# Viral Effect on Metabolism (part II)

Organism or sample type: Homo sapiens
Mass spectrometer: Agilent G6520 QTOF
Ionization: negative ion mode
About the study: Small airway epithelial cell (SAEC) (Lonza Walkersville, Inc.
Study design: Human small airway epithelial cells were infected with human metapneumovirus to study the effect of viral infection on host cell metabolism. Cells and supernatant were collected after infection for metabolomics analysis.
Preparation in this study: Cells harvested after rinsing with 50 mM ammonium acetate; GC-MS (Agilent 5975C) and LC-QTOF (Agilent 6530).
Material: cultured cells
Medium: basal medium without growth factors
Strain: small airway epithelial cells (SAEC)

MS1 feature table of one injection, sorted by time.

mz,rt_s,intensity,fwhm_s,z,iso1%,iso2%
824.485,330,1.1e3,23,1,48,-
132.997,331,1.3e3,49,-,-,-
115.073,332,1.7e3,9,-,-,-
746.531,334,2.5e3,21,1,46,-
115.040,334,1.3e3,32,-,-,-
116.997,334,1.0e3,9,-,-,-
744.516,335,1.3e3,24,1,60,-
271.085,336,2.9e3,11,-,-,-
330.980,336,2.6e3,190,-,-,-
352.037,336,1.5e3,50,-,-,-
269.042,336,1.3e3,7,-,-,-
265.032,336,1.2e3,6,-,-,-
407.277,336,1.0e3,54,-,-,-
248.053,337,1.4e3,28,-,-,-
279.081,338,1.6e3,40,-,-,-
344.981,338,1.4e3,81,-,-,-
180.991,340,2.9e3,234,-,-,-
763.520,340,1.3e3,26,-,-,-
233.002,341,2.0e3,33,-,-,-
194.986,341,1.3e3,47,-,-,-
194.057,342,1.6e3,35,-,-,-
798.470,342,1.3e3,25,1,52,-
244.985,342,1.1e3,22,-,-,-
327.010,342,1.0e3,10,-,-,-
719.502,343,1.1e3,25,1,40,-
263.103,343,1.1e3,5,-,-,-
116.962,344,3.2e3,172,-,-,-
718.500,344,2.6e3,24,1,43,17
780.476,344,1.9e3,26,1,69,-
269.046,344,1.2e3,6,-,-,-
257.044,344,1.2e3,8,-,-,-
125.008,344,1.0e3,17,-,-,-
137.026,346,1.4e3,37,-,-,-
756.474,347,1.4e3,23,-,-,-
174.955,347,1.1e3,34,-,-,-
301.070,348,1.6e3,49,-,-,-
414.256,348,1.0e3,6,-,-,-
344.985,349,1.0e3,5,-,-,-
255.027,350,2.2e3,63,-,-,-
352.040,351,1.8e3,33,-,-,-
754.465,352,1.2e3,23,-,-,-
183.008,353,1.4e3,40,-,-,-
176.983,354,2.1e3,114,-,-,-
263.043,354,1.6e3,7,-,-,-
366.053,354,1.6e3,45,-,-,-
755.461,354,1.0e3,36,-,-,-
194.058,355,1.2e3,39,-,-,-
365.108,356,1.2e3,25,-,-,-
291.102,357,1.3e3,20,-,-,-
730.462,357,1.1e3,29,1,55,-
194.055,357,1.0e3,13,-,-,-
265.028,358,1.4e3,28,-,-,-
137.025,358,1.3e3,8,-,-,-
271.014,358,1.0e3,24,-,-,-
220.067,358,1.0e3,15,-,-,-
253.022,359,2.2e3,8,-,-,-
173.958,359,1.2e3,48,-,-,-
337.235,360,2.1e3,144,-,-,-
365.265,360,1.6e3,24,1,25,-
183.007,360,1.3e3,11,-,-,-
130.992,361,2.9e3,273,-,-,-
115.076,362,2.6e3,80,-,-,-
301.076,362,1.1e3,7,-,-,-
265.146,365,1.2e3,8,-,-,-
265.026,366,1.5e3,11,-,-,-
234.048,368,1.5e3,104,-,-,-
307.017,368,1.3e3,19,-,-,-
416.266,368,1.2e3,49,-,-,-
204.913,369,1.6e3,72,-,-,-
480.965,370,1.2e3,8,-,-,-
138.018,370,1.0e3,18,-,-,-
365.111,370,1.0e3,5,-,-,-
156.951,373,1.0e3,33,-,-,-
233.002,376,2.1e3,29,-,-,-
305.031,377,1.1e3,25,-,-,-
194.056,378,1.4e3,62,-,-,-
287.100,379,1.3e3,56,-,-,-
265.030,379,1.2e3,4,-,-,-
138.942,381,1.8e3,122,-,-,-
232.923,381,1.4e3,74,-,-,-
244.984,381,1.1e3,44,-,-,-
325.024,382,2.4e3,8,-,-,-
257.046,382,1.7e3,84,-,-,-
194.986,382,1.4e3,39,-,-,-
352.857,382,1.1e3,36,-,-,-
237.089,382,1.1e3,27,-,-,-
122.968,384,2.6e3,135,-,-,-
706.993,384,1.3e3,46,-,-,-
341.024,384,1.0e3,15,-,-,-
165.030,385,1.0e3,18,-,-,-
344.983,386,1.3e3,31,-,-,-
607.382,386,1.0e3,78,-,-,-
265.026,387,1.6e3,9,-,-,-
276.052,387,1.3e3,21,-,-,-
205.160,387,1.1e3,41,-,-,-
136.937,388,2.0e3,93,-,-,-
265.029,389,1.4e3,18,-,-,-
263.105,389,1.0e3,8,-,-,-
347.012,390,1.1e3,51,-,-,-
121.031,392,1.4e3,8,-,-,-
311.170,392,1.3e3,30,-,-,-
98.952,392,1.2e3,57,-,-,-
271.020,392,1.1e3,12,-,-,-
307.014,393,1.4e3,45,-,-,-
365.109,393,1.4e3,42,-,-,-
134.973,393,1.3e3,60,-,-,-
327.015,393,1.3e3,27,-,-,-
250.034,393,1.1e3,19,-,-,-
188.939,394,1.8e3,119,-,-,-
263.042,395,2.3e3,46,-,-,-
339.033,398,2.3e3,68,-,-,-
132.997,398,1.2e3,66,-,-,-
305.029,398,1.1e3,12,-,-,-
181.067,399,1.8e3,18,-,-,-
388.814,399,1.5e3,123,-,-,-
291.103,399,1.1e3,9,-,-,-
388.136,399,1.0e3,46,-,-,-
268.080,403,1.2e3,21,-,-,-
165.022,403,1.2e3,67,-,-,-
447.272,403,1.1e3,43,-,-,-
255.027,404,2.5e3,72,-,-,-
233.002,404,2.0e3,7,-,-,-
844.946,404,1.9e3,229,-,-,-
205.053,404,1.7e3,42,-,-,-
276.049,404,1.3e3,8,-,-,-
235.001,404,1.1e3,40,-,-,-
339.197,405,1.1e3,35,-,-,-
242.175,406,1.0e3,58,-,-,-
265.027,407,1.8e3,14,-,-,-
289.069,407,1.8e3,19,-,-,-
248.051,407,1.7e3,37,-,-,-
347.011,407,1.2e3,56,-,-,-
263.044,408,2.0e3,17,-,-,-
132.936,409,1.3e3,162,-,-,-
233.152,409,1.1e3,28,-,-,-
644.958,410,2.0e3,237,-,-,-
204.913,410,1.6e3,59,-,-,-
225.079,411,2.7e3,130,-,-,-
354.853,411,1.0e3,169,-,-,-
253.020,412,2.9e3,82,-,-,-
181.069,412,2.4e3,43,-,-,-
194.938,412,1.9e3,119,-,-,-
135.034,412,1.2e3,11,-,-,-
334.140,412,1.1e3,18,-,-,-
263.098,412,1.0e3,18,-,-,-
414.251,413,1.1e3,101,-,-,-
305.028,413,1.1e3,6,-,-,-
250.035,413,1.0e3,17,-,-,-
269.044,414,1.7e3,79,-,-,-
448.261,414,1.0e3,53,-,-,-
271.015,415,1.3e3,8,-,-,-
433.293,416,1.6e3,37,-,-,-
352.855,416,1.4e3,80,-,-,-
327.019,416,1.2e3,26,-,-,-
173.959,416,1.2e3,7,-,-,-
447.266,417,1.4e3,6,-,-,-
388.132,417,1.2e3,20,-,-,-
269.248,417,1.1e3,10,-,-,-
233.002,418,1.9e3,7,-,-,-
234.046,418,1.3e3,24,-,-,-
419.235,418,1.1e3,12,-,-,-
125.006,418,1.0e3,16,-,-,-
291.099,419,1.3e3,23,-,-,-
218.022,419,1.0e3,46,-,-,-
372.112,419,1.0e3,8,-,-,-
192.071,420,1.1e3,12,-,-,-
248.049,421,2.0e3,25,-,-,-
262.071,421,1.5e3,64,-,-,-
220.065,422,1.6e3,98,-,-,-
344.982,422,1.5e3,92,-,-,-
327.012,422,1.3e3,9,-,-,-
275.105,423,2.0e3,113,-,-,-
325.021,424,3.0e3,59,-,-,-
365.108,424,1.2e3,14,-,-,-
341.028,424,1.2e3,25,-,-,-
311.168,425,1.6e3,81,-,-,-
212.073,425,1.0e3,41,-,-,-
235.044,425,1.0e3,45,-,-,-
351.093,426,1.6e3,56,-,-,-
265.030,426,1.5e3,10,-,-,-
192.069,426,1.1e3,58,-,-,-
234.049,426,1.1e3,12,-,-,-
263.045,427,2.0e3,9,-,-,-
276.051,427,1.4e3,39,-,-,-
261.057,428,2.2e3,94,-,-,-
345.089,428,2.1e3,81,-,-,-
173.957,428,1.2e3,21,-,-,-
307.016,429,1.7e3,6,-,-,-
233.002,430,1.9e3,16,-,-,-
140.033,430,1.5e3,21,-,-,-
339.197,430,1.1e3,31,-,-,-
397.134,430,1.1e3,22,-,-,-
194.983,430,1.0e3,6,-,-,-
194.938,431,1.6e3,30,-,-,-
265.025,432,1.2e3,5,-,-,-
316.073,433,1.4e3,25,-,-,-
74.025,434,2.4e3,47,-,-,-
330.121,435,2.8e3,15,-,-,-
392.137,435,1.3e3,44,-,-,-
289.073,435,1.3e3,15,-,-,-
433.289,435,1.2e3,26,-,-,-
388.131,435,1.1e3,14,-,-,-
287.100,436,1.1e3,18,-,-,-
225.004,437,1.0e3,5,-,-,-
291.104,438,1.2e3,9,-,-,-
365.101,438,1.2e3,16,-,-,-
124.995,439,2.8e3,18,-,-,-
348.117,439,1.5e3,16,-,-,-
132.995,439,1.0e3,7,-,-,-
263.040,440,2.3e3,14,-,-,-
344.100,440,1.2e3,11,-,-,-
132.997,440,1.2e3,18,-,-,-
273.010,440,1.2e3,19,-,-,-
225.002,440,1.1e3,22,-,-,-
223.016,442,1.7e3,27,-,-,-
391.095,442,1.0e3,7,-,-,-
373.057,443,1.7e3,12,-,-,-
212.074,443,1.1e3,9,-,-,-
330.977,444,2.3e3,20,-,-,-
359.068,444,2.2e3,47,-,-,-
375.120,444,2.0e3,31,-,-,-
357.075,445,1.6e3,9,-,-,-
190.054,445,1.6e3,56,-,-,-
388.816,445,1.2e3,115,-,-,-
359.129,446,1.4e3,14,-,-,-
391.090,446,1.1e3,20,-,-,-
984.994,448,1.4e3,121,-,-,-
217.116,448,1.1e3,19,-,-,-
218.996,448,1.0e3,11,-,-,-
807.989,448,1.0e3,93,-,-,-
455.179,449,1.2e3,11,1,38,-
242.076,450,2.2e3,24,-,-,-
263.034,450,2.0e3,37,-,-,-
237.091,450,1.0e3,11,-,-,-
292.058,451,1.7e3,34,-,-,-
205.049,452,1.7e3,27,-,-,-
265.015,452,1.2e3,15,-,-,-
435.115,452,1.1e3,21,-,-,-
253.020,452,1.1e3,51,-,-,-
449.126,453,1.3e3,51,-,-,-
144.996,454,1.9e3,48,-,-,-
430.981,455,1.2e3,6,-,-,-
331.088,456,2.8e3,11,-,-,-
666.189,458,1.3e3,33,-,-,-
817.264,458,1.2e3,34,-,-,-
279.004,458,1.1e3,35,-,-,-
129.048,459,2.3e3,30,-,-,-
325.183,459,1.8e3,130,-,-,-
265.145,459,1.4e3,19,-,-,-
455.184,460,1.3e3,15,-,-,-
319.026,461,2.1e3,53,-,-,-
243.040,461,1.0e3,38,-,-,-
430.975,462,1.6e3,19,-,-,-
249.033,464,2.6e3,5,-,-,-
291.128,464,2.6e3,39,-,-,-
498.138,464,2.3e3,35,-,-,-
513.109,464,1.8e3,36,-,-,-
650.217,464,1.4e3,32,-,-,-
435.120,464,1.3e3,12,-,-,-
426.154,464,1.2e3,36,-,-,-
384.144,465,2.1e3,47,-,-,-
439.184,465,1.1e3,27,-,-,-
129.091,465,1.0e3,4,-,-,-
194.057,466,1.1e3,51,-,-,-
833.239,467,1.7e3,35,-,-,-
344.096,467,1.1e3,21,-,-,-
251.102,467,1.1e3,16,-,-,-
519.118,470,2.1e3,41,-,-,-
503.145,472,2.3e3,43,-,-,-
375.119,473,1.7e3,20,-,-,-
359.131,473,1.5e3,24,-,-,-
499.136,473,1.4e3,36,-,-,-
233.045,473,1.3e3,23,-,-,-
498.221,473,1.2e3,40,-,-,-
176.983,473,1.1e3,25,-,-,-
681.162,474,1.5e3,35,-,-,-
455.180,474,1.2e3,16,-,-,-
386.818,474,1.1e3,199,-,-,-
132.011,474,1.0e3,24,-,-,-
480.968,475,1.3e3,145,-,-,-
129.089,475,1.1e3,27,-,-,-
530.965,475,1.0e3,55,-,-,-
373.063,476,2.1e3,38,-,-,-
185.016,476,1.1e3,37,-,-,-
158.082,477,1.1e3,68,-,-,-
336.097,479,1.3e3,44,-,-,-
207.199,479,1.1e3,47,-,-,-
237.089,479,1.1e3,32,-,-,-
265.144,480,1.4e3,6,-,-,-
344.093,480,1.0e3,10,-,-,-
555.095,481,2.3e3,29,1,24,59
541.116,481,1.1e3,52,-,-,-
723.147,481,1.0e3,37,-,-,-
594.962,482,1.3e3,64,-,-,-
707.171,482,1.1e3,19,-,-,-
389.037,483,1.9e3,27,-,-,-
225.002,484,1.6e3,51,-,-,-
235.181,484,1.4e3,32,-,-,-
539.122,485,2.8e3,21,-,-,-
124.996,485,2.4e3,96,-,-,-
613.055,485,1.1e3,12,-,-,-
358.140,486,1.3e3,29,-,-,-
135.971,486,1.3e3,20,-,-,-
446.999,488,1.6e3,29,-,-,-
389.040,489,2.1e3,15,-,-,-
211.065,489,1.8e3,30,-,-,-
220.993,490,2.2e3,34,-,-,-
388.132,491,1.1e3,34,-,-,-
263.043,494,2.1e3,14,-,-,-
291.119,494,1.2e3,9,-,-,-
276.951,495,1.2e3,13,-,-,-
203.148,498,1.0e3,17,-,-,-
129.090,500,1.3e3,20,-,-,-
444.994,502,2.5e3,35,-,-,-
265.146,503,1.4e3,69,-,-,-
494.967,503,1.2e3,58,-,-,-
278.952,503,1.1e3,22,-,-,-
343.100,505,1.0e3,22,-,-,-
217.118,506,1.2e3,96,-,-,-
251.084,507,1.4e3,8,-,-,-
487.278,507,1.3e3,40,-,-,-
276.952,507,1.2e3,23,-,-,-
291.125,507,1.1e3,15,-,-,-
597.079,507,1.1e3,23,-,-,-
635.355,507,1.1e3,29,-,-,-
202.052,508,1.5e3,67,-,-,-
129.048,508,1.4e3,18,-,-,-
265.017,508,1.1e3,10,-,-,-
372.075,509,1.5e3,32,-,-,-
389.035,509,1.0e3,6,-,-,-
502.245,509,1.0e3,27,-,-,-
502.961,510,1.4e3,30,-,-,-
112.986,510,1.1e3,94,-,-,-
194.987,510,1.1e3,8,-,-,-
486.987,511,2.3e3,23,1,27,-
380.974,511,1.5e3,49,-,-,-
881.024,511,1.4e3,421,1,25,-
562.915,511,1.1e3,28,-,-,-
187.106,511,1.0e3,31,-,-,-
655.037,511,1.0e3,24,-,-,-
309.080,512,2.2e3,29,-,-,-
490.983,512,1.0e3,14,-,-,-
504.959,513,1.5e3,28,-,-,-
657.035,513,1.0e3,21,-,-,-
336.908,514,1.2e3,34,-,-,-
488.982,515,2.9e3,22,1,20,-
322.112,515,2.7e3,22,-,-,-
546.944,515,2.1e3,20,-,-,-
544.958,515,2.0e3,46,-,-,-
334.910,515,1.6e3,29,-,-,-
272.087,516,1.1e3,35,-,-,-
380.071,516,1.1e3,18,-,-,-
134.895,518,2.4e3,75,-,-,-
380.891,519,1.6e3,20,-,-,-
452.824,519,1.0e3,20,-,-,-
388.129,520,1.5e3,11,-,-,-
394.866,520,1.3e3,28,-,-,-
604.901,520,1.1e3,18,-,-,-
376.894,521,2.5e3,22,-,-,-
211.066,521,1.5e3,23,-,-,-
233.001,522,1.2e3,17,-,-,-
136.892,522,1.1e3,60,-,-,-
250.040,523,1.8e3,61,-,-,-
325.017,523,1.7e3,29,-,-,-
438.847,523,1.3e3,15,-,-,-
164.836,523,1.1e3,56,-,-,-
436.851,524,1.9e3,20,-,-,-
170.834,524,1.0e3,9,-,-,-
229.032,524,1.0e3,17,-,-,-
199.804,525,2.1e3,41,-,-,-
194.989,525,1.2e3,17,-,-,-
152.937,525,1.1e3,9,-,-,-
195.810,526,3.1e3,40,-,-,-
339.034,526,1.8e3,51,-,-,-
388.130,526,1.5e3,43,-,-,-
208.933,526,1.2e3,14,-,-,-
494.808,526,1.1e3,14,-,-,-
307.004,526,1.1e3,28,-,-,-
344.978,526,1.1e3,26,-,-,-
530.957,526,1.0e3,27,-,-,-
186.044,527,2.7e3,43,-,-,-
434.854,527,1.5e3,16,-,-,-
258.920,527,1.0e3,40,-,-,-
150.886,528,2.9e3,22,-,-,-
270.797,528,2.8e3,18,-,-,-
154.943,528,1.6e3,10,-,-,-
189.025,528,1.5e3,5,-,-,-
154.880,528,1.3e3,23,-,-,-
277.050,528,1.2e3,50,-,-,-
444.972,528,1.1e3,25,-,-,-
318.063,528,1.1e3,19,-,-,-
208.936,528,1.1e3,9,-,-,-
137.035,529,2.5e3,56,-,-,-
276.049,529,2.4e3,37,-,-,-
269.979,529,2.2e3,19,-,-,-
430.977,529,1.2e3,7,-,-,-
327.937,529,1.0e3,17,-,-,-
251.088,530,1.3e3,7,-,-,-
233.004,530,1.3e3,27,-,-,-
405.072,530,1.3e3,41,-,-,-
